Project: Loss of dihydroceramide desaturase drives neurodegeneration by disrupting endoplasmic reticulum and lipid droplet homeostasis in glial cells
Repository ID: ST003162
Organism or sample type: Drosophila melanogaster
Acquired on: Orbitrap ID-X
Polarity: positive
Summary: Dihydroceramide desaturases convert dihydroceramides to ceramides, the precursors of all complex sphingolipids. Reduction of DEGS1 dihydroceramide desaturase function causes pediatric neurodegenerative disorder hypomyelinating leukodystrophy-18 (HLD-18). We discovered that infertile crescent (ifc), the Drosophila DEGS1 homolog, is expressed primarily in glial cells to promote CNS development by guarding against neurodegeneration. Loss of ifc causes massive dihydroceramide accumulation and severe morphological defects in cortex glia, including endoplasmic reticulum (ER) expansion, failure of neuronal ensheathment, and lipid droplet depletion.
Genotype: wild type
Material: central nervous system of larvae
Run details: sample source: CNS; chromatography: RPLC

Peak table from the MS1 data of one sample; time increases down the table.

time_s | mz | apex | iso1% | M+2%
86 | 216.015 | 2.9e4 | - | -
86 | 208.181 | 2.5e4 | - | -
88 | 768.537 | 8.3e4 | - | -
88 | 258.891 | 5.0e4 | - | -
88 | 338.832 | 2.6e4 | - | -
88 | 280.873 | 6.3e4 | - | -
88 | 255.085 | 3.7e4 | - | -
88 | 442.817 | 3.7e4 | - | -
89 | 499.401 | 3.3e4 | - | -
90 | 247.094 | 5.4e4 | - | -
90 | 533.359 | 3.4e4 | 33 | -
90 | 347.147 | 2.4e4 | - | -
90 | 513.390 | 5.7e4 | 30 | -
90 | 356.270 | 3.8e4 | - | -
90 | 282.191 | 2.8e4 | - | -
91 | 275.147 | 1.7e5 | 11 | -
91 | 243.120 | 1.7e5 | 11 | -
91 | 284.207 | 1.7e5 | - | -
91 | 291.120 | 1.4e5 | 11 | 7
91 | 348.210 | 1.3e5 | - | -
91 | 231.120 | 1.2e5 | - | -
91 | 782.553 | 1.2e5 | 51 | 12
91 | 349.162 | 1.1e5 | 15 | 7
91 | 245.136 | 1.1e5 | - | -
91 | 555.364 | 1.0e5 | - | -
91 | 328.233 | 1.0e5 | 15 | -
91 | 303.121 | 8.9e4 | - | -
91 | 335.147 | 7.0e4 | 12 | -
91 | 259.115 | 6.5e4 | 13 | 99
91 | 333.188 | 6.1e4 | 23 | -
91 | 253.165 | 5.9e4 | 15 | -
91 | 319.115 | 5.7e4 | - | -
91 | 289.105 | 5.6e4 | - | -
91 | 319.173 | 5.2e4 | - | -
91 | 379.173 | 5.0e4 | - | -
91 | 434.780 | 4.6e4 | 55 | -
91 | 333.131 | 3.9e4 | - | -
91 | 326.217 | 3.5e4 | - | -
91 | 209.138 | 3.3e4 | - | -
91 | 278.186 | 3.0e4 | 33 | -
91 | 358.244 | 2.9e4 | - | -
91 | 868.553 | 2.5e4 | 57 | -
91 | 369.767 | 2.5e4 | 32 | -
91 | 300.199 | 1.2e5 | - | -
91 | 303.141 | 5.3e4 | - | -
91 | 358.259 | 4.8e4 | - | -
91 | 223.154 | 4.7e4 | - | -
91 | 312.202 | 3.5e4 | - | -
92 | 227.175 | 4.6e4 | 17 | -
92 | 504.348 | 4.1e4 | 29 | -
92 | 498.809 | 3.1e4 | - | -
92 | 380.816 | 2.5e4 | - | -
92 | 527.365 | 7.8e4 | 34 | -
92 | 235.098 | 3.3e4 | - | -
92 | 556.367 | 2.9e4 | - | -
92 | 643.417 | 2.7e4 | 37 | -
92 | 372.259 | 2.4e4 | - | -
93 | 267.180 | 1.2e5 | 14 | -
93 | 273.131 | 9.0e4 | 12 | 16
93 | 378.850 | 8.5e4 | - | -
93 | 287.147 | 8.4e4 | - | -
93 | 312.238 | 7.7e4 | 17 | -
93 | 416.228 | 7.2e4 | 18 | -
93 | 259.152 | 6.7e4 | 16 | -
93 | 1051.715 | 6.0e4 | 73 | -
93 | 300.701 | 5.4e4 | - | -
93 | 482.835 | 4.9e4 | - | -
93 | 398.788 | 4.8e4 | 37 | -
93 | 298.222 | 4.4e4 | - | -
93 | 400.832 | 4.2e4 | - | -
93 | 567.364 | 3.6e4 | - | -
93 | 229.236 | 3.4e4 | - | -
93 | 230.081 | 3.4e4 | - | -
93 | 635.367 | 3.4e4 | 40 | 32
93 | 268.175 | 3.4e4 | - | -
93 | 460.254 | 3.3e4 | 29 | -
93 | 303.178 | 3.3e4 | - | -
93 | 504.817 | 3.0e4 | - | -
93 | 268.212 | 2.6e4 | - | -
93 | 314.217 | 2.6e4 | - | -
94 | 351.243 | 7.3e4 | 61 | -
94 | 238.201 | 4.0e4 | - | -
94 | 472.811 | 2.6e4 | - | -
95 | 576.796 | 2.9e4 | - | -
96 | 271.152 | 8.2e4 | 11 | -
96 | 356.868 | 3.4e4 | - | -
96 | 316.238 | 5.7e4 | 22 | -
96 | 317.194 | 5.2e4 | 16 | -
97 | 327.073 | 1.1e5 | 16 | 10
97 | 204.059 | 2.9e4 | - | -
97 | 419.775 | 1.2e5 | 47 | -
97 | 289.141 | 7.3e4 | 11 | -
97 | 838.543 | 4.2e4 | 52 | -
97 | 307.207 | 3.2e4 | - | -
97 | 649.383 | 3.0e4 | 28 | 31
97 | 513.809 | 2.9e4 | 58 | -
97 | 598.778 | 2.9e4 | - | -
98 | 414.249 | 6.6e4 | 26 | -
98 | 296.243 | 6.5e4 | 16 | -
98 | 362.876 | 1.7e5 | - | -
98 | 434.855 | 1.1e5 | - | -
98 | 456.837 | 9.3e4 | - | -
98 | 384.858 | 6.5e4 | - | -
98 | 574.286 | 5.5e4 | - | -
98 | 582.804 | 5.4e4 | - | -
98 | 478.819 | 4.8e4 | - | -
98 | 508.348 | 4.2e4 | 20 | -
98 | 355.915 | 3.7e4 | - | -
100 | 610.819 | 5.4e4 | - | -
100 | 329.194 | 4.9e4 | - | -
100 | 236.909 | 4.1e4 | - | -
100 | 356.250 | 3.8e4 | - | -
100 | 1066.732 | 3.3e4 | - | -
100 | 1065.730 | 3.0e4 | - | -
100 | 340.894 | 1.1e5 | - | -
100 | 560.822 | 8.4e4 | - | -
100 | 699.406 | 5.7e4 | 40 | -
100 | 632.801 | 4.0e4 | - | -
100 | 576.369 | 3.6e4 | 69 | -
100 | 375.235 | 3.3e4 | - | -
100 | 758.768 | 2.8e4 | - | -
100 | 743.433 | 2.7e4 | - | -
100 | 654.783 | 2.5e4 | - | -
101 | 347.183 | 3.8e4 | - | -
101 | 354.285 | 6.4e4 | 19 | -
102 | 309.227 | 1.3e5 | 14 | -
102 | 226.180 | 6.5e4 | 15 | -
103 | 412.873 | 5.9e4 | - | -
103 | 571.411 | 4.0e4 | 63 | -
103 | 736.786 | 3.0e4 | - | -
103 | 462.845 | 1.1e5 | - | -
103 | 549.398 | 3.5e4 | 68 | -
104 | 483.358 | 3.3e4 | 46 | -
104 | 505.372 | 2.9e4 | 72 | -
104 | 252.217 | 2.5e4 | - | -
104 | 296.243 | 6.1e4 | 16 | -
104 | 428.037 | 3.7e4 | - | -
104 | 202.925 | 3.6e4 | - | -
104 | 527.385 | 3.1e4 | 84 | -
104 | 207.159 | 2.6e4 | - | -
104 | 292.212 | 1.1e5 | 14 | -
104 | 588.837 | 3.8e4 | - | -
105 | 269.136 | 1.3e5 | 15 | -
105 | 598.374 | 6.9e4 | 41 | -
105 | 358.228 | 3.8e4 | 26 | -
105 | 247.154 | 2.8e4 | - | -
105 | 315.178 | 6.8e4 | 17 | -
105 | 338.254 | 5.3e4 | 16 | -
105 | 293.196 | 3.1e4 | - | -
107 | 273.102 | 1.2e5 | 19 | -
107 | 389.251 | 1.1e5 | 22 | -
107 | 384.296 | 5.4e4 | 18 | -
107 | 412.327 | 5.3e4 | 19 | -
107 | 367.269 | 4.4e4 | 16 | -
107 | 666.471 | 2.7e4 | 83 | -
108 | 622.445 | 4.6e4 | 69 | -
108 | 644.458 | 4.0e4 | 69 | -
108 | 890.767 | 2.5e4 | - | -
108 | 600.432 | 5.1e4 | 64 | -
108 | 578.419 | 4.6e4 | - | -
110 | 556.406 | 5.7e4 | 52 | -
110 | 534.393 | 5.1e4 | 59 | -
110 | 512.379 | 4.7e4 | 43 | -
110 | 578.920 | 3.5e4 | 40 | -
110 | 490.366 | 3.4e4 | 39 | -
111 | 322.858 | 5.0e4 | - | -
111 | 520.804 | 3.7e4 | - | -
111 | 216.923 | 3.6e4 | - | -
111 | 682.773 | 3.3e4 | - | -
111 | 217.105 | 3.2e4 | - | -
111 | 380.816 | 2.7e4 | - | -
111 | 228.196 | 1.8e5 | 13 | -
111 | 372.243 | 5.8e4 | 29 | -
111 | 374.217 | 3.1e4 | - | -
113 | 267.001 | 1.8e5 | 13 | 48
113 | 442.337 | 8.8e4 | 24 | -
113 | 475.067 | 3.1e4 | 27 | -
113 | 695.492 | 3.0e4 | 38 | -
113 | 470.369 | 2.4e4 | - | -
114 | 673.981 | 3.2e4 | 45 | -
114 | 447.293 | 2.8e4 | - | -
114 | 301.199 | 4.0e4 | 25 | -
115 | 407.136 | 2.8e4 | - | -
115 | 448.796 | 1.1e5 | 54 | -
115 | 896.584 | 6.7e4 | 61 | 21
115 | 651.466 | 4.6e4 | 85 | -
115 | 279.217 | 3.9e4 | - | -
115 | 673.479 | 3.9e4 | - | -
115 | 221.074 | 3.4e4 | - | -
115 | 328.285 | 3.0e4 | 20 | -
115 | 203.064 | 2.5e4 | - | -
115 | 629.453 | 6.3e4 | 74 | -
115 | 592.406 | 4.2e4 | 36 | -
116 | 576.411 | 4.3e4 | 33 | -
116 | 548.379 | 1.0e5 | 29 | -
116 | 226.217 | 6.9e4 | 15 | -
117 | 504.353 | 1.8e5 | 28 | 4
117 | 532.385 | 1.3e5 | 32 | 5
117 | 607.440 | 7.0e4 | 65 | -
117 | 585.427 | 6.8e4 | 67 | -
